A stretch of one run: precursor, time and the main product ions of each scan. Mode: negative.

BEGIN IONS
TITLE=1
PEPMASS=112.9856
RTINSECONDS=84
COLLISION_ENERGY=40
68.9952 100
112.9857 4
END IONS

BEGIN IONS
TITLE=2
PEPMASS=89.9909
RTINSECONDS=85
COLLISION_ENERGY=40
60.9924 100
61.9959 4
89.9910 4
END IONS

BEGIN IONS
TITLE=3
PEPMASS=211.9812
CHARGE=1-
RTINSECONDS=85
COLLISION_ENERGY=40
72.9928 100
138.9880 34
120.9384 23
122.1656 22
107.1095 21
119.1451 21
END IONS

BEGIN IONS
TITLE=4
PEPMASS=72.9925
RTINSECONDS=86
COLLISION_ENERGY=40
72.9926 100
66.7273 1
52.2709 1
END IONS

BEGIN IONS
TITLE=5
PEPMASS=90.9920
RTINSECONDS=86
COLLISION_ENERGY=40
60.9924 100
90.9921 81
62.9967 74
61.9958 70
72.9922 26
83.9939 17
END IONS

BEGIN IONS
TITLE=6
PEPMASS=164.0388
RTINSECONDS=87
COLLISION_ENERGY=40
96.9599 100
136.9323 24
79.9571 6
108.9376 6
END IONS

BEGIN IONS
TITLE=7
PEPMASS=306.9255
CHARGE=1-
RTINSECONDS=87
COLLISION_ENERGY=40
144.9456 100
90.9711 28
216.9307 16
END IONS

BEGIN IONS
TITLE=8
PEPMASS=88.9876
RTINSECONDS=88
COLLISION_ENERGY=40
60.9924 100
88.9876 66
END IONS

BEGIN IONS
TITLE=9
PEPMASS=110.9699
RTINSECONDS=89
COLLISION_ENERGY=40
110.9703 100
92.0849 88
91.9074 58
END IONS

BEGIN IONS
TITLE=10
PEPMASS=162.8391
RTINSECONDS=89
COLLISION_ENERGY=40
162.8389 100
118.9930 12
100.9877 3
72.9923 2
50.9241 2
127.9248 2
END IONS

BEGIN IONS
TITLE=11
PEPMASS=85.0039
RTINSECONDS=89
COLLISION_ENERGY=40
85.0039 100
57.9928 6
64.9816 1
END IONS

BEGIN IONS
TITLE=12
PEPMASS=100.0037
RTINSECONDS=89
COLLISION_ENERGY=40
72.9925 100
100.0037 12
END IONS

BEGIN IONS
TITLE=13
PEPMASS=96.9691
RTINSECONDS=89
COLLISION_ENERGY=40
78.9585 100
79.9570 66
END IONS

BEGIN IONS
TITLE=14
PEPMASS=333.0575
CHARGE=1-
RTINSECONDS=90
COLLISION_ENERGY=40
88.9878 100
60.9924 20
92.0856 10
141.8249 6
END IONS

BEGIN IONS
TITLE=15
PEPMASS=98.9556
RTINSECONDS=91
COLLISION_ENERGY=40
98.9557 100
72.9925 11
81.9528 4
71.0135 1
78.9585 1
55.0182 1
END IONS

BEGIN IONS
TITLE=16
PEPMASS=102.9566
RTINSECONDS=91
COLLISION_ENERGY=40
59.0131 100
END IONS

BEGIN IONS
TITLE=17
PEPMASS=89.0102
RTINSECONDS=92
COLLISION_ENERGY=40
60.9924 100
END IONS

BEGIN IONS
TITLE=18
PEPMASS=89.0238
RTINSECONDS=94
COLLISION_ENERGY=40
60.9924 100
89.0242 18
END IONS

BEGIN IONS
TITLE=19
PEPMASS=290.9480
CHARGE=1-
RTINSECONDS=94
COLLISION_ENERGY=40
128.9682 100
92.0848 27
74.9932 20
73.9778 12
END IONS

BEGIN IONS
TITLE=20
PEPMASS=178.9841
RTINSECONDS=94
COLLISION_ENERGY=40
88.9877 100
60.9925 25
59.0133 22
71.0133 16
90.9978 16
134.9882 10
158.9520 7
134.9682 6
89.0242 5
END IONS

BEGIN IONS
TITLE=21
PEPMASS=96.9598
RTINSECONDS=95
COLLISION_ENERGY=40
96.9599 100
78.9585 5
79.9569 4
END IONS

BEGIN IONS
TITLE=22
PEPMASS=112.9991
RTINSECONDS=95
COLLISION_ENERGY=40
68.9952 100
END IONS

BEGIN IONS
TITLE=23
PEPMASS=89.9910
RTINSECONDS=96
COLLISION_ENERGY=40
60.9924 100
89.9911 5
61.9958 4
END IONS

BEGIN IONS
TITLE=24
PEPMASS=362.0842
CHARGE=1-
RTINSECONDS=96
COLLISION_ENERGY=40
88.9876 100
60.9924 21
END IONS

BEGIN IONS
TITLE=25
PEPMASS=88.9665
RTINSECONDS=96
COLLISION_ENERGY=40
60.9924 100
END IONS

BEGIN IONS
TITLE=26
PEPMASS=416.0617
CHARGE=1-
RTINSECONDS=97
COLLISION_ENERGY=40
96.9599 100
END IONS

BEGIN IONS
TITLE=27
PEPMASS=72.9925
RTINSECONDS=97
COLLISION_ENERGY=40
72.9926 100
57.7374 2
61.4159 2
END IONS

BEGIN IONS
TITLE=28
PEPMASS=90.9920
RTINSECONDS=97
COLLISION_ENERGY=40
90.9921 100
60.9926 99
62.9968 94
61.9958 77
72.9926 33
END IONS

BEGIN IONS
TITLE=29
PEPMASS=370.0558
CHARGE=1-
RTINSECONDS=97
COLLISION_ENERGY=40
96.9599 100
END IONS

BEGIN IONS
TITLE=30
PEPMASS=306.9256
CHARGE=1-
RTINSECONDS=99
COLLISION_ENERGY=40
144.9456 100
90.9711 31
216.9306 17
END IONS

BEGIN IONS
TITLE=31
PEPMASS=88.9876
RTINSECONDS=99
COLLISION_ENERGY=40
60.9924 100
88.9876 67
END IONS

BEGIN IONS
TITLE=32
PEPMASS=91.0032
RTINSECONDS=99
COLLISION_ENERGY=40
62.9968 100
60.9924 95
61.9960 33
75.0860 19
END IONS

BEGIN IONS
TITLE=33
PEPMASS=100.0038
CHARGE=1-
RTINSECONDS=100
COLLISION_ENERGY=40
72.9926 100
100.0037 12
END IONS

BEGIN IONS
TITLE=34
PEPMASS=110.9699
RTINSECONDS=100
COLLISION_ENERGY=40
92.0845 100
88.8769 92
82.8208 91
110.9699 88
55.4796 87
53.2474 84
69.7720 77
END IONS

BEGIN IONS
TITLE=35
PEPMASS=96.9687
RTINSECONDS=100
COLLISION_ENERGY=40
79.9569 100
78.9585 65
END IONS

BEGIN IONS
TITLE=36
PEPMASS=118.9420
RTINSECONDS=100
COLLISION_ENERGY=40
118.9424 100
72.9927 80
75.0082 66
95.9521 54
100.9879 8
END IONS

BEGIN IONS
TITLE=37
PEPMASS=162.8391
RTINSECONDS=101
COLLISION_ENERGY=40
162.8392 100
118.9928 23
72.9928 10
100.9878 8
END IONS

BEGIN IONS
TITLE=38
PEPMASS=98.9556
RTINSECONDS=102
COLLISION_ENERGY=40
98.9557 100
72.9925 5
81.9528 4
71.0134 1
END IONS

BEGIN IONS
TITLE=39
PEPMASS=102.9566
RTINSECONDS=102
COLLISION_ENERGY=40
59.0132 100
92.0817 6
75.0083 5
END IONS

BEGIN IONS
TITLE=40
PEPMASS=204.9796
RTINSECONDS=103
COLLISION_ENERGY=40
88.9878 100
176.8977 33
61.0096 23
132.9950 21
60.9924 21
114.9846 18
114.9519 18
194.9089 7
125.8734 6
116.9776 5
END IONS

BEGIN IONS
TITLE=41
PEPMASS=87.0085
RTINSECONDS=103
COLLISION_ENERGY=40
87.0084 100
59.0135 3
END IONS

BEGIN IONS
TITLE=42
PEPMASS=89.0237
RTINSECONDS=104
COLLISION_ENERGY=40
60.9925 100
89.0242 7
END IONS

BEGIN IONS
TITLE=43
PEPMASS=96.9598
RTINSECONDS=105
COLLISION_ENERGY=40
96.9599 100
79.9570 5
78.9585 3
END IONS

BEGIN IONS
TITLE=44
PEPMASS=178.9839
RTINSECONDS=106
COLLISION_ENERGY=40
88.9876 100
60.9924 24
134.9680 13
59.0131 12
71.0134 9
90.9978 7
134.9882 7
END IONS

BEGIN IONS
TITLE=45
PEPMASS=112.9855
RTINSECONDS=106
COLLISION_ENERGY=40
68.9952 100
112.9856 4
END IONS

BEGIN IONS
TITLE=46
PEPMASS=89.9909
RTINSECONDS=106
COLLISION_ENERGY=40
60.9924 100
89.9912 5
61.9958 4
END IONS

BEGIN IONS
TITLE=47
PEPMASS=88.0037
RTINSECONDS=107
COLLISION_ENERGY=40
60.9925 100
END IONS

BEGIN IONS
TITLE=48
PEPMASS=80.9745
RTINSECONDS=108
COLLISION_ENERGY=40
66.4907 100
END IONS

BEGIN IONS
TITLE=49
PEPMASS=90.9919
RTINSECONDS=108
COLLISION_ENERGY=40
60.9923 100
90.9922 90
62.9967 85
61.9959 76
72.9926 25
END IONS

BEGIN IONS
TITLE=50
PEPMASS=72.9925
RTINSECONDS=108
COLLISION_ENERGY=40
72.9925 100
66.6726 2
END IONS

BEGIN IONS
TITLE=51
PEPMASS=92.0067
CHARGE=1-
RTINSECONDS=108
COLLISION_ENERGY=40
65.0139 100
62.9969 55
60.9924 28
72.9925 24
51.9243 6
END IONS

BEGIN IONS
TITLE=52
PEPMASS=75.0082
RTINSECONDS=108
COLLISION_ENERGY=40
75.0083 100
72.9928 3
52.7801 2
56.4996 2
71.2733 2
END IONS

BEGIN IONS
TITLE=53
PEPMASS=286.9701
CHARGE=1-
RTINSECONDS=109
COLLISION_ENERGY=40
167.0211 100
124.0156 45
96.0201 9
96.9599 5
69.0090 4
END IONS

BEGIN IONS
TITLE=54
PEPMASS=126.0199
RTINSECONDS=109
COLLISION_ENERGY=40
82.0296 100
126.0196 6
END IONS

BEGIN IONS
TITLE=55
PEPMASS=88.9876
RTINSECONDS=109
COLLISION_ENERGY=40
60.9925 100
88.9876 66
END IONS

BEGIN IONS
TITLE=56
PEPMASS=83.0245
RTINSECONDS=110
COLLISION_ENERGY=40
83.0247 100
74.2865 2
END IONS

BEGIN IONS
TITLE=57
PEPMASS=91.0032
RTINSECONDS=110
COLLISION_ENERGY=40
62.9967 100
60.9925 84
61.9959 31
72.9926 31
END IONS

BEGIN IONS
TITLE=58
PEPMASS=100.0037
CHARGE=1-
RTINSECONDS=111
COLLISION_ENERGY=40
72.9926 100
100.0037 11
END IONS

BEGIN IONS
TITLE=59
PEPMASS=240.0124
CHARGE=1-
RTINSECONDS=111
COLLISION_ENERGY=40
150.0169 100
88.9878 51
114.9519 28
168.0286 10
168.8905 10
128.0358 10
172.9418 9
60.9926 8
104.9280 8
118.9664 7
168.9259 4
142.9081 4
81.9326 4
END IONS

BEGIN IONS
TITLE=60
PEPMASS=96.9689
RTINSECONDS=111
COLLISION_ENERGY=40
78.9585 100
79.9570 93
END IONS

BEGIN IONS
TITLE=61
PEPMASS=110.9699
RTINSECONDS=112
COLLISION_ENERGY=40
110.9700 100
98.6223 64
90.7101 62
END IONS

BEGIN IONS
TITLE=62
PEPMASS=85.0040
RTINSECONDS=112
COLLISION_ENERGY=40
85.0039 100
57.9928 5
END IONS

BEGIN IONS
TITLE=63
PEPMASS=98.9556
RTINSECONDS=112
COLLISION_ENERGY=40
98.9558 100
72.9927 8
81.9529 5
92.0847 1
71.0133 1
80.9633 1
END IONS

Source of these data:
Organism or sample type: Canis lupus familiaris
Instrument: Thermo Q Exactive Orbitrap
Preparation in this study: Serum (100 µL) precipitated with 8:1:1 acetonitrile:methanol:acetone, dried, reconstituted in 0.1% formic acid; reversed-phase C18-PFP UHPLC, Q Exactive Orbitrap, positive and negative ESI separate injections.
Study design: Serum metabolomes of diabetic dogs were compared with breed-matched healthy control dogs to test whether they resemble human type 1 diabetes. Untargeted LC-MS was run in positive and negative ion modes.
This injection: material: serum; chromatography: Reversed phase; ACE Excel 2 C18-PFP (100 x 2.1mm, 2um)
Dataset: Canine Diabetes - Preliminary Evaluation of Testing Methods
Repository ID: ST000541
